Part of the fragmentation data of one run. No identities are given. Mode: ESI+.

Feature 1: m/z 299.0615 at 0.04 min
strong (>30%): 91.0577 268.9972 285.0277 299.0609
medium (5-30%): 66.9255 73.0473 76.0226 101.8863 182.0263 283.0515 289.2039

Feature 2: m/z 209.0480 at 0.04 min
strong (>30%): 125.0824 209.0475
medium (5-30%): 122.0154 167.0927 192.9799

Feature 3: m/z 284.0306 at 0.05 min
strong (>30%): 91.0579 269.9720 270.0002
medium (5-30%): 73.0473 93.0545 224.9194 267.9987

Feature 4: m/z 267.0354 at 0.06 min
strong (>30%): 73.0474 91.0578
medium (5-30%): 223.0336 227.0226 229.0014 247.0106 251.0040 252.9836 265.0211 267.0352
weak (<5%): 139.1112 225.0428

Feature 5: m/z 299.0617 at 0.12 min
strong (>30%): 91.0580 268.9970 285.0282 299.0615
medium (5-30%): 73.0474 141.8951 224.8599 240.2166 281.0492 283.0501

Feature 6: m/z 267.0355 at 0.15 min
strong (>30%): 73.0474 91.0578
medium (5-30%): 223.0273 227.0215 229.0017 247.0124 252.9834 265.0202 267.0344
weak (<5%): 85.9689 252.7276

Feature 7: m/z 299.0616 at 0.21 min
strong (>30%): 91.0577 268.9976 285.0281 299.0614
medium (5-30%): 53.9613 62.0239 73.0474 207.8489 224.8519 224.8751 227.0414 265.1863 267.0196 283.0544

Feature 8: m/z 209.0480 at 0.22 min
strong (>30%): 125.0820 209.0481
medium (5-30%): 136.1392 167.0553 207.0319

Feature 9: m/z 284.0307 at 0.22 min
strong (>30%): 91.0575 269.9720 270.0006
medium (5-30%): 73.0472 92.0572 93.0545 112.0541 212.0942 224.8628

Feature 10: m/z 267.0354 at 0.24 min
strong (>30%): 73.0474 91.0578
medium (5-30%): 223.0254 225.0428 227.0226 229.0021 252.9840 265.0201 267.0346
weak (<5%): 148.0093 223.0470

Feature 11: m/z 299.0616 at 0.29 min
strong (>30%): 268.9960 285.0286 299.0615
medium (5-30%): 73.0473 91.0578 93.0544 155.0526 161.9514 224.8546 225.9193 227.0387 237.9297 248.1168

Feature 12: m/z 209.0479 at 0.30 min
strong (>30%): 125.0822 209.0484
medium (5-30%): 57.0704 73.0474 91.0579 120.8805 177.8800 185.0442 207.0327

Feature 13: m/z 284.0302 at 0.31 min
strong (>30%): 91.0578 269.9775 270.0009
medium (5-30%): 73.0476 92.0571 224.8524 224.8741 243.2586 267.9978 271.9583

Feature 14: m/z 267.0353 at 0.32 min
strong (>30%): 73.0474 91.0578
medium (5-30%): 211.0278 223.0425 225.0435 227.0221 229.0015 247.0126 252.9826 265.0202 267.0342
weak (<5%): 110.9078 240.9462

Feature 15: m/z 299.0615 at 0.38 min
strong (>30%): 285.0277 299.0625
medium (5-30%): 73.0472 91.0577 93.0546 268.9955 283.0490

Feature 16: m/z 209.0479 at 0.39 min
strong (>30%): 125.0825 209.0472
medium (5-30%): 194.9957 207.0337

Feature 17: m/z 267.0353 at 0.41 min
strong (>30%): 73.0473 91.0578
medium (5-30%): 223.0290 227.0220 229.0017 247.0114 252.9830 265.0194 267.0353
weak (<5%): 55.8942 70.8872 71.9276 159.8110 193.7759 195.2012

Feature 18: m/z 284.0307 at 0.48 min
strong (>30%): 91.0579 269.9772 269.9997
medium (5-30%): 73.0473 91.0090 93.0545 108.9738 224.8753 228.0413

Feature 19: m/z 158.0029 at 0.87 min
strong (>30%): 97.0080 125.0027
medium (5-30%): 78.9976 84.0814 85.0654 106.9923
weak (<5%): 57.0343 69.0343 72.0815 74.0609 95.0496 102.0917 113.0600 116.0714 130.0653 148.0192

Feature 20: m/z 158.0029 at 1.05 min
strong (>30%): 97.0080 125.0026
medium (5-30%): 78.9975 106.9923 130.0654
weak (<5%): 57.0344 72.0814 84.0813 85.0652 95.0496 102.0919 112.0761 113.0601 116.0707 148.0182

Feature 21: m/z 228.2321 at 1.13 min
strong (>30%): 228.2321
medium (5-30%): 57.0705 113.0348 141.1019 169.0970 211.1076 224.8758

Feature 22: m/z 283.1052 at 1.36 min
strong (>30%): 219.8113 268.9746 283.1033
medium (5-30%): 73.0473 83.8754 91.0577 224.8452

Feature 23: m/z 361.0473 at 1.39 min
strong (>30%): 333.0530
medium (5-30%): 209.0006 224.8830 227.0098 279.8626

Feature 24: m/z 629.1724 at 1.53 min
strong (>30%): 341.0605 359.0714
medium (5-30%): 224.8835 224.9045 309.7354 323.0511 369.0567 387.0696 450.0411 583.1675 601.1746
weak (<5%): 113.0384

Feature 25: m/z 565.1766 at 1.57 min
strong (>30%): 341.0607 359.0717
medium (5-30%): 70.0656 204.9977 220.7760 323.0715 359.0218 369.0561 387.0663 431.1393 519.1702 537.1797
weak (<5%): 168.0128 179.1177 235.0195 254.3143 295.0569 501.1469

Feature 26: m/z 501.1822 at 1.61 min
strong (>30%): 323.0717 473.1867
medium (5-30%): 67.0024 70.0657 86.0502 137.0716 179.1179 218.0552 218.0819 235.0188 277.0668 295.0765 431.1413

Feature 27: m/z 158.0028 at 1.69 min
strong (>30%): 97.0080 125.0027
medium (5-30%): 72.0814 78.9976 106.9924
weak (<5%): 57.0343 99.0121 102.0917 113.0602 130.0078 130.0650 148.0188

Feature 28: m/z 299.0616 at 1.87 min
strong (>30%): 287.0813 299.0617
medium (5-30%): 52.9476 122.0720 134.0601 188.0501 197.0849 225.2007 241.0767 259.0943 269.0709 283.0305 285.0287 289.0875

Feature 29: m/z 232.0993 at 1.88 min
strong (>30%): 182.1007
medium (5-30%): 125.0707 126.0753 181.0969 184.1046
weak (<5%): 70.0658 92.9913 154.1054 157.0911 174.1280 183.1015 220.2580

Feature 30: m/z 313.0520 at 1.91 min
strong (>30%): 255.0651 285.0582 303.0685
medium (5-30%): 84.9602 219.7508 237.0551 273.0768 303.3167
weak (<5%): 103.8571 206.0424

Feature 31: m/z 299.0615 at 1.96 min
strong (>30%): 299.0612
medium (5-30%): 54.9308 85.9823 117.8614 225.1419 241.0779 269.0693 283.0291 285.0259 287.0817
weak (<5%): 59.9533

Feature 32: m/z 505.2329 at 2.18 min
strong (>30%): 84.9602 285.1118 313.1066 331.1174
medium (5-30%): 102.9706 217.9936 295.0963 303.1227
weak (<5%): 56.9656 69.8895 182.0615 249.0922 267.1018 303.3338 313.1487 336.1223 477.2359

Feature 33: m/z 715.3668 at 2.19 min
strong (>30%): 84.9602 313.1069 331.1176
medium (5-30%): 285.1113 295.0974 303.1236 336.1218
weak (<5%): 51.9571 102.9706 224.8808 267.1023 313.1488 428.0770 593.5479

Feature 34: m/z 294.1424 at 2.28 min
strong (>30%): 294.1427
medium (5-30%): 70.0406 127.0126
weak (<5%): 101.9211 112.9493 126.0878 188.0010 208.0957 222.2771

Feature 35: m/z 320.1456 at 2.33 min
strong (>30%): 287.1450 297.1294 315.1397
medium (5-30%): 193.1331 251.1245 254.1242 269.1346 279.1184 320.1438
weak (<5%): 70.0659 118.9740 165.1385 224.8951 245.0996 285.2618

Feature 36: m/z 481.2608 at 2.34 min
strong (>30%): 481.2603
medium (5-30%): 352.1807 417.2421 435.2550 445.2380 463.2474
weak (<5%): 72.9300 140.9108 224.8992 271.1245 289.1343 334.1706 335.2599 389.2512 390.2365 463.3127

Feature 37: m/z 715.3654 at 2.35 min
strong (>30%): 313.1068 331.1176
medium (5-30%): 84.9603 218.2433 218.2686 285.1115 295.0977 303.1210
weak (<5%): 102.9705 124.1527 161.9355 224.8608 267.0996 336.1203

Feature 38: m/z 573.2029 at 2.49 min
strong (>30%): 301.0855 319.0959 329.0801
medium (5-30%): 224.9009 283.0757 347.0907
weak (<5%): 173.1331 301.0461 443.2332 523.6939

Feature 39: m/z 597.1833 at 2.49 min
strong (>30%): 343.0764
medium (5-30%): 220.2054 325.0660 371.0723 569.1848
weak (<5%): 172.1379 303.3362 327.0803 353.0637

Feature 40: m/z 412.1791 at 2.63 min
strong (>30%): 283.0535 350.1318
medium (5-30%): 213.0479 214.0553 215.0647 220.9802 239.0639 254.0741 395.1520 412.1771
weak (<5%): 86.0967 215.0836 264.0577 301.3046 302.1561

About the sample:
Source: Bacillus subtilis
MS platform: Q Exactive HF
Preparation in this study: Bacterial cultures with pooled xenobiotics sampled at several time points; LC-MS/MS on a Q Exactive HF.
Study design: Bacillus subtilis and Escherichia coli cultures were exposed to a pool of four xenobiotics (sulfamethoxazole, sulfadimethoxine, cyproconazole, asulam) to look for biotransformation products. Samples were taken over a time course, with a control run at each time point.
Time: time point 9
Method: Q Exactive HF
Project: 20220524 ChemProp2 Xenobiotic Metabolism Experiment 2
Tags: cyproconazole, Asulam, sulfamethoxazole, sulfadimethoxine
